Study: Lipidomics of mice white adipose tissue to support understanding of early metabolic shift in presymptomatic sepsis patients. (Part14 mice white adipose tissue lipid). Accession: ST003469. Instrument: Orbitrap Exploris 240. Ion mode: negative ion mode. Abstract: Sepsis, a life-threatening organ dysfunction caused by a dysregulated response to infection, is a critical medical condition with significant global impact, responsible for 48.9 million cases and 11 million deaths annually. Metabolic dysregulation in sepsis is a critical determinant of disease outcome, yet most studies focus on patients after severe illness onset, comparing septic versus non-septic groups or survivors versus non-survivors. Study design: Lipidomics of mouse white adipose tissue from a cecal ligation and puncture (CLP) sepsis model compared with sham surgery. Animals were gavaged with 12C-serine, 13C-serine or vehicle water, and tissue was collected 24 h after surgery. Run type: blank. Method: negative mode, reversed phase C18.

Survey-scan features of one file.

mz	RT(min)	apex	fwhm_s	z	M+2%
401.924	13.26	3.0e4	7	-	-
504.864	13.27	4.2e4	11	-	-
309.895	13.27	3.9e4	27	-	-
552.120	13.27	3.2e4	14	-	-
953.235	13.27	3.0e4	4	-	-
609.194	13.28	4.8e4	31	-	-
566.835	13.28	4.4e4	14	-	-
634.822	13.28	3.5e4	10	-	-
254.956	13.28	3.1e4	8	-	-
510.169	13.28	2.7e4	3	-	-
774.807	13.28	2.7e4	6	-	-
619.786	13.28	2.6e4	7	-	-
627.255	13.29	5.3e4	36	-	-
458.129	13.29	5.2e4	22	-	-
631.198	13.29	3.7e4	7	-	-
384.875	13.29	3.4e4	24	-	-
274.960	13.29	3.2e4	22	-	-
515.115	13.30	4.7e4	16	-	-
805.195	13.30	4.2e4	13	-	-
449.312	13.30	4.1e4	20	-	-
264.030	13.30	3.3e4	9	-	-
462.116	13.30	3.3e4	27	-	-
342.824	13.30	2.4e4	9	-	-
455.139	13.30	2.3e4	5	-	-
546.183	13.31	5.1e4	20	-	-
419.074	13.31	4.5e4	27	-	-
233.931	13.31	3.4e4	21	-	-
455.862	13.31	3.0e4	10	-	-
259.897	13.31	2.9e4	6	-	-
356.910	13.31	2.4e4	4	-	-
297.908	13.32	5.5e4	30	-	-
608.331	13.32	5.3e4	28	-	-
492.898	13.32	4.3e4	26	-	-
629.201	13.32	3.8e4	5	-	-
525.866	13.32	3.0e4	5	-	-
361.872	13.32	2.3e4	8	-	-
501.859	13.34	5.5e4	22	-	-
688.263	13.34	4.2e4	10	-	-
1264.176	13.34	4.0e4	3	-	-
556.815	13.34	3.8e4	16	-	-
517.112	13.34	3.6e4	14	-	-
411.881	13.34	3.1e4	8	-	-
318.937	13.35	5.4e4	11	-	-
566.146	13.35	4.3e4	25	-	-
595.121	13.35	4.2e4	26	-	-
254.916	13.35	3.3e4	7	-	-
228.961	13.35	3.2e4	8	-	-
389.891	13.35	3.2e4	9	-	-
258.916	13.35	2.4e4	5	-	-
677.545	13.36	5.4e4	9	-	-
731.175	13.36	4.4e4	27	-	-
462.879	13.36	4.4e4	29	-	-
204.940	13.36	3.3e4	26	-	-
320.875	13.36	2.7e4	7	-	-
600.532	13.36	2.7e4	6	-	-
607.197	13.37	5.6e4	22	-	-
594.122	13.37	5.3e4	24	-	-
457.878	13.38	4.1e4	24	-	-
565.281	13.39	5.5e4	20	-	-
225.025	13.39	4.0e4	5	-	-
262.893	13.39	3.9e4	12	-	-
374.132	13.40	4.3e4	6	-	-
639.230	13.40	3.3e4	8	-	-
402.884	13.40	2.3e4	9	-	-
411.880	13.41	5.5e4	5	-	-
391.887	13.41	5.2e4	37	-	-
502.859	13.41	4.5e4	3	-	-
1026.161	13.41	4.4e4	8	1	-
655.158	13.41	3.8e4	5	-	-
305.927	13.41	2.7e4	6	-	-
459.327	13.41	2.5e4	16	-	-
417.077	13.42	5.1e4	12	-	-
712.838	13.42	4.9e4	179	-	-
227.492	13.42	4.0e4	37	-	-
379.935	13.42	3.8e4	3	-	-
620.220	13.43	5.0e4	33	-	-
254.917	13.43	4.9e4	37	-	-
201.941	13.43	3.4e4	6	-	-
309.174	13.43	3.1e4	22	-	-
500.141	13.44	5.4e4	27	-	-
278.908	13.44	3.6e4	35	-	-
599.870	13.44	2.9e4	6	-	-
698.292	13.45	3.5e4	4	-	-
305.917	13.45	3.4e4	4	-	-
628.250	13.47	5.6e4	31	-	-
702.809	13.47	3.7e4	6	-	-
473.851	13.47	3.7e4	11	-	-
208.977	13.47	3.6e4	6	-	-
631.819	13.47	3.1e4	7	-	-
241.882	13.47	2.8e4	12	-	-
208.936	13.48	4.1e4	9	-	-
316.887	13.48	3.8e4	39	-	-
681.531	13.48	3.7e4	5	-	-
274.960	13.48	2.8e4	13	-	-
377.858	13.48	2.7e4	7	-	-
202.940	13.48	2.5e4	9	-	-
744.139	13.49	4.2e4	29	-	-
442.894	13.49	3.9e4	7	-	-
636.281	13.49	3.2e4	14	-	-
211.831	13.49	2.4e4	3	-	-
203.060	13.50	4.7e4	33	-	-
241.056	13.50	3.8e4	20	-	-
222.811	13.50	2.7e4	3	-	-
1190.162	13.50	2.6e4	7	-	-
966.196	13.51	4.5e4	7	-	-
695.546	13.51	4.3e4	18	-	-
305.900	13.51	3.6e4	22	-	-
624.802	13.51	2.9e4	9	-	-
311.944	13.51	2.4e4	15	-	-
1106.108	13.52	2.8e4	6	-	-
951.233	13.53	4.9e4	20	1	-
383.189	13.53	3.4e4	14	-	-
592.837	13.53	3.4e4	5	-	-
358.860	13.53	2.8e4	6	-	-
262.892	13.53	2.5e4	9	-	-
507.121	13.54	4.6e4	29	-	-
550.798	13.54	3.9e4	15	-	-
965.195	13.54	3.7e4	9	-	-
293.884	13.55	2.7e4	3	-	-
566.835	13.56	4.6e4	29	-	-
217.850	13.56	3.5e4	9	-	-
482.811	13.56	2.8e4	10	-	-
430.860	13.57	4.6e4	12	-	-
967.194	13.57	3.0e4	6	-	-
302.899	13.57	2.9e4	18	-	-
315.075	13.57	2.8e4	5	-	-
224.028	13.60	4.6e4	16	-	-
331.979	13.60	3.2e4	36	-	-
740.338	13.60	2.8e4	6	-	-
362.874	13.60	2.7e4	75	-	-
1290.121	13.61	5.4e4	3	-	-
1292.120	13.61	5.0e4	3	-	-
1332.160	13.61	4.4e4	7	-	-
456.861	13.61	2.8e4	34	-	-
203.844	13.61	2.6e4	81	-	-
1272.204	13.62	5.6e4	3	1	-
240.059	13.62	5.6e4	14	-	-
1275.150	13.62	4.2e4	3	-	-
447.106	13.62	3.7e4	29	-	-
305.927	13.62	2.9e4	88	-	-
805.195	13.62	2.9e4	7	-	-
491.830	13.62	2.7e4	20	-	-
204.957	13.62	2.5e4	9	-	-
290.934	13.62	2.5e4	45	-	-
202.940	13.62	2.4e4	4	-	-
745.137	13.63	4.0e4	12	-	-
599.870	13.63	3.5e4	10	-	-
387.097	13.63	3.3e4	22	-	-
222.811	13.63	2.7e4	56	-	-
454.134	13.63	2.6e4	9	-	-
323.900	13.63	2.5e4	27	-	-
255.922	13.63	2.3e4	9	-	-
780.824	13.64	3.2e4	31	-	-
702.809	13.64	3.1e4	11	-	-
754.756	13.64	2.5e4	4	-	-
323.910	13.64	2.3e4	12	-	-
728.340	13.65	3.2e4	10	-	-
568.832	13.66	2.7e4	5	-	-
457.878	13.66	2.5e4	9	-	-
422.229	13.67	2.3e4	25	-	-
204.980	13.68	3.2e4	140	-	-
585.821	13.68	2.9e4	13	-	-
677.544	13.68	2.5e4	11	-	-
705.820	13.68	2.4e4	5	-	-
728.811	13.69	2.9e4	13	-	-
796.799	13.69	2.9e4	11	-	-
384.861	13.71	2.9e4	9	-	-
1180.129	13.71	2.8e4	7	1	-
723.577	13.73	3.4e4	10	-	-
564.148	13.73	2.8e4	18	-	-
1336.195	13.73	2.5e4	11	-	-
206.966	13.73	2.4e4	6	-	-
217.850	13.74	3.2e4	50	-	-
385.879	13.74	2.3e4	10	-	-
352.912	13.75	3.0e4	24	-	-
252.916	13.75	2.8e4	16	-	-
202.940	13.76	2.3e4	17	-	-
660.824	13.77	4.0e4	7	-	-
952.233	13.77	3.0e4	21	-	-
309.174	13.77	2.9e4	10	-	-
223.985	13.78	2.7e4	14	-	-
258.916	13.78	2.5e4	30	-	-
709.562	13.78	2.4e4	39	-	-
718.854	13.79	2.7e4	11	-	-
306.937	13.79	2.6e4	59	-	-
246.892	13.79	2.4e4	16	-	-
434.892	13.79	2.4e4	12	-	-
804.196	13.80	3.1e4	14	-	-
262.893	13.80	2.7e4	9	-	-
679.368	13.80	2.5e4	49	-	-
259.897	13.83	2.3e4	17	-	-
317.892	13.84	2.3e4	14	-	-
482.811	13.85	2.5e4	13	-	-
243.947	13.85	2.5e4	44	-	-
738.596	13.86	3.9e4	10	-	-
625.803	13.86	2.9e4	36	-	-
515.114	13.86	2.9e4	22	-	-
686.773	13.86	2.8e4	29	-	-
572.790	13.86	2.4e4	9	-	-
227.967	13.88	2.4e4	15	-	-
634.822	13.90	3.4e4	8	-	-
527.447	13.90	2.4e4	7	-	-
592.837	13.91	2.8e4	29	-	-
400.909	13.91	2.4e4	28	-	-
702.810	13.91	2.4e4	16	-	-
1241.272	13.92	4.5e4	3	-	-
410.161	13.92	2.4e4	10	-	-
1265.300	13.94	4.6e4	3	1	-
1365.142	13.94	4.6e4	3	-	-
234.912	13.94	3.7e4	15	-	-
593.853	13.94	2.8e4	34	-	-
681.531	13.94	2.7e4	25	-	-
1415.212	13.94	2.3e4	5	-	-
774.807	13.94	2.3e4	39	-	-
1407.184	13.95	3.1e4	3	-	-
678.235	13.95	2.5e4	38	-	-
588.827	13.96	2.9e4	11	-	-
805.195	13.96	2.7e4	17	-	-
525.866	13.96	2.5e4	20	-	-
640.778	13.96	2.4e4	4	-	-
356.910	13.97	2.4e4	30	-	-
355.158	13.97	2.3e4	24	-	-
1192.163	13.98	4.0e4	3	1	-
458.129	13.98	2.3e4	22	-	-
541.838	13.99	2.7e4	9	-	-
564.148	14.00	2.6e4	7	-	-
653.809	14.01	2.4e4	9	-	-
654.579	14.02	4.8e4	8	-	-
627.805	14.02	2.3e4	9	-	-
627.556	14.05	3.6e4	13	1	-
677.545	14.05	3.0e4	38	-	-
500.141	14.05	2.7e4	9	-	-
705.576	14.06	3.0e4	8	-	-
582.530	14.06	2.3e4	35	-	-
649.514	14.06	2.3e4	17	-	-
498.915	14.09	2.4e4	34	-	-
313.054	14.11	2.7e4	11	-	-
443.865	14.12	2.6e4	20	-	-
745.138	14.17	2.9e4	109	-	-
263.852	14.17	2.9e4	32	-	-
466.161	14.17	2.4e4	16	-	-
312.903	14.17	2.4e4	5	-	-
630.810	14.17	2.3e4	7	-	-
722.279	14.19	2.4e4	20	-	-
702.809	14.19	2.4e4	36	-	-
521.852	14.20	2.6e4	7	-	-
1313.297	14.21	5.5e4	3	1	73
225.025	14.21	3.7e4	10	-	-
1312.298	14.21	3.4e4	4	-	-
1389.313	14.21	3.4e4	5	1	-
1421.242	14.21	3.2e4	3	-	-
581.526	14.22	5.3e4	55	-	-
1425.197	14.22	3.2e4	3	1	-
804.197	14.22	2.8e4	38	-	-
627.806	14.22	2.5e4	5	-	-
598.516	14.23	3.3e4	21	-	-
1338.316	14.23	3.0e4	3	-	-
691.262	14.23	2.7e4	55	-	-
491.830	14.24	2.5e4	20	-	-
473.851	14.25	2.5e4	11	-	-
766.400	14.27	3.3e4	5	-	-
515.114	14.27	2.4e4	20	-	-
878.215	14.28	4.2e4	56	-	-
705.820	14.28	2.7e4	5	-	-
768.399	14.28	2.6e4	5	-	-
559.817	14.29	3.2e4	33	-	-
305.216	14.29	3.0e4	54	-	-
692.788	14.29	2.5e4	24	-	-
227.796	14.29	2.3e4	11	-	-
952.234	14.30	3.5e4	16	-	-
381.858	14.30	2.9e4	73	-	-
262.892	14.30	2.9e4	57	-	-
1268.181	14.31	4.0e4	4	-	-
661.839	14.31	2.4e4	11	-	-
525.866	14.32	2.8e4	62	-	-
1413.217	14.32	2.6e4	5	-	-
298.887	14.32	2.3e4	25	-	-
659.825	14.33	2.9e4	21	-	-
780.825	14.33	2.9e4	32	-	-
598.553	14.33	2.7e4	3	-	-
723.578	14.33	2.6e4	32	-	-
660.824	14.33	2.4e4	19	-	-
765.624	14.34	5.5e4	9	1	-
599.527	14.34	3.3e4	56	-	-
357.878	14.34	3.0e4	130	-	-
355.158	14.34	2.9e4	30	-	-
422.229	14.34	2.6e4	22	-	-
1465.316	14.34	2.5e4	5	-	-
680.232	14.35	2.7e4	19	-	-
541.839	14.35	2.5e4	38	-	-
250.981	14.39	4.0e4	31	-	-
754.656	14.39	3.4e4	6	-	-
402.884	14.39	2.3e4	38	-	-
569.846	14.40	4.5e4	45	-	-
560.886	14.40	3.4e4	19	-	-
309.174	14.40	3.1e4	18	-	-
448.099	14.40	2.3e4	15	-	-
497.846	14.40	2.3e4	4	-	-
563.833	14.41	3.4e4	59	-	-
728.640	14.42	3.1e4	12	1	-
695.792	14.43	2.3e4	7	-	-
689.265	14.44	3.6e4	53	-	-
691.536	14.44	3.4e4	42	-	-
286.922	14.44	2.3e4	5	-	-
1465.323	14.45	5.6e4	5	1	104
1387.314	14.45	3.4e4	3	-	-
1389.312	14.45	2.3e4	5	-	-
315.041	14.45	2.3e4	26	-	-
1484.232	14.46	4.4e4	7	-	-
604.870	14.46	2.8e4	32	-	-
754.759	14.46	2.7e4	8	-	-
627.804	14.49	2.8e4	10	-	-
698.292	14.50	3.6e4	71	-	-
326.904	14.50	3.4e4	22	-	-
274.960	14.50	2.7e4	10	-	-
546.182	14.50	2.4e4	12	-	-
770.795	14.50	2.4e4	13	-	-
308.917	14.51	2.5e4	14	-	-
279.857	14.51	2.4e4	39	-	-
343.894	14.51	2.4e4	47	-	-
805.195	14.52	2.7e4	30	-	-
342.825	14.54	3.1e4	77	-	-
458.129	14.54	2.8e4	39	-	-
420.068	14.54	2.7e4	24	-	-
550.799	14.54	2.4e4	58	-	-
722.279	14.55	2.7e4	26	-	-
228.963	14.55	2.6e4	38	-	-
469.000	14.55	2.6e4	32	-	-
456.861	14.56	2.3e4	22	-	-
375.877	14.57	2.6e4	79	-	-
208.936	14.59	3.3e4	114	-	-
1342.199	14.60	3.4e4	3	-	-
223.985	14.60	2.5e4	6	-	-
786.841	14.61	2.4e4	13	-	-
258.916	14.61	2.4e4	29	-	-
478.799	14.61	2.3e4	5	-	-
656.884	14.62	2.5e4	24	-	-
738.661	14.62	2.4e4	4	-	-
227.493	14.63	2.5e4	31	-	-
290.934	14.63	2.4e4	4	-	-
712.645	14.64	3.0e4	6	-	-
589.839	14.64	2.5e4	24	-	-
320.875	14.65	3.6e4	13	-	-
252.916	14.65	2.8e4	17	-	-
848.811	14.65	2.8e4	14	-	-
758.369	14.65	2.6e4	15	-	-
667.856	14.66	3.0e4	11	-	-
1469.363	14.67	5.5e4	4	1	-
742.655	14.67	2.6e4	4	-	-
609.592	14.67	2.4e4	5	-	-
233.155	14.67	2.3e4	26	-	-
295.955	14.69	2.3e4	15	-	-
733.310	14.70	3.8e4	24	-	-
740.339	14.70	3.5e4	42	-	-
720.281	14.70	2.8e4	56	-	-
322.872	14.70	2.5e4	38	-	-
438.874	14.70	2.3e4	14	-	-
492.898	14.71	4.0e4	113	-	-
515.114	14.71	3.1e4	83	-	-
469.912	14.72	3.1e4	15	-	-
592.836	14.72	2.8e4	29	-	-
656.815	14.74	3.0e4	29	-	-
784.403	14.76	5.6e4	5	1	-
596.010	14.76	2.4e4	16	-	-
794.431	14.77	3.1e4	4	-	-
588.826	14.77	2.9e4	21	-	-
774.807	14.77	2.6e4	8	-	-
424.911	14.79	5.6e4	66	-	-
691.536	14.79	3.1e4	11	-	-
735.844	14.79	2.6e4	11	-	-
625.803	14.79	2.6e4	6	-	-
206.966	14.79	2.4e4	35	-	-
793.655	14.81	4.3e4	11	-	-
604.871	14.81	2.6e4	20	-	-
655.159	14.82	3.2e4	15	-	-
491.830	14.82	3.0e4	44	-	-
638.832	14.82	2.7e4	9	-	-
202.940	14.82	2.5e4	47	-	-
422.229	14.83	3.3e4	18	-	-
702.809	14.83	2.8e4	20	-	-
626.584	14.84	5.3e4	4	-	-
734.828	14.85	2.7e4	22	-	-
556.815	14.86	5.4e4	42	-	-
627.805	14.86	2.4e4	13	-	-
589.840	14.87	2.8e4	21	-	-
712.645	14.87	2.5e4	15	-	-
726.661	14.90	2.9e4	5	-	-
305.215	14.91	2.9e4	59	-	-
657.826	14.91	2.5e4	12	-	-
317.892	14.92	2.9e4	83	-	-
564.147	14.93	3.2e4	6	-	-
720.281	14.93	3.1e4	16	-	-
559.818	14.93	2.3e4	17	-	-
776.571	14.94	3.5e4	5	-	-
284.899	14.94	3.2e4	40	-	-
358.860	14.94	2.9e4	154	-	-
731.312	14.97	4.6e4	55	-	-
951.235	14.97	3.3e4	5	-	-
660.825	14.97	2.8e4	38	-	-
223.985	14.97	2.6e4	27	-	-
